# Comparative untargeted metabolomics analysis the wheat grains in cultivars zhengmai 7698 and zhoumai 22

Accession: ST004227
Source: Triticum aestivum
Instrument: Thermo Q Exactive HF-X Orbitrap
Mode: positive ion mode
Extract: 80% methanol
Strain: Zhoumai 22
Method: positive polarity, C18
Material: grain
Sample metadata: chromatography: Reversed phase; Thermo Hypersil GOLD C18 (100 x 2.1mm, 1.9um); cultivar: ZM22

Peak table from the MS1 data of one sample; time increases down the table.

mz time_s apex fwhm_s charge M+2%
473.3173 650 5.0e6 5 - -
977.5804 650 4.8e6 6 1 -
315.2269 650 4.5e6 5 - -
413.3049 651 1.1e7 5 1 -
419.3280 651 1.1e7 6 1 -
617.4751 651 9.8e6 5 1 -
683.4834 651 8.8e6 10 1 -
353.2427 651 8.1e6 5 1 -
593.5152 651 7.2e6 9 1 -
585.5052 651 4.9e6 9 - -
576.5066 652 2.7e7 19 - -
610.5403 652 2.2e7 9 1 8
881.5092 652 1.7e7 26 - -
1208.0028 652 1.1e7 8 1 -
643.4556 652 8.6e6 8 1 -
870.5225 652 6.1e6 16 1 -
407.3130 652 1.7e7 5 1 -
792.5959 652 7.6e6 10 - -
463.3544 652 4.5e6 6 - -
631.4691 653 2.8e7 9 1 14
584.5014 653 1.3e7 9 - -
647.1654 653 1.0e7 5 1 41
317.2450 653 8.0e6 5 - -
1015.4713 653 7.1e6 26 - -
657.5050 653 4.3e6 9 - -
613.4803 654 1.9e7 11 1 -
451.3182 654 8.1e6 5 1 -
409.3290 654 7.7e6 5 1 -
882.5144 654 6.8e6 25 - -
909.7149 654 2.4e7 20 1 -
427.3568 654 2.1e7 5 1 -
915.7041 654 1.7e7 37 - -
947.4839 654 1.2e7 28 1 -
793.5987 654 4.2e6 11 - -
158.9641 655 2.4e7 39 - -
615.5418 655 7.2e6 8 - -
501.3547 655 4.8e6 6 1 -
933.7147 656 1.8e7 40 1 -
294.9388 656 1.0e7 38 - -
356.9095 656 4.2e6 38 - -
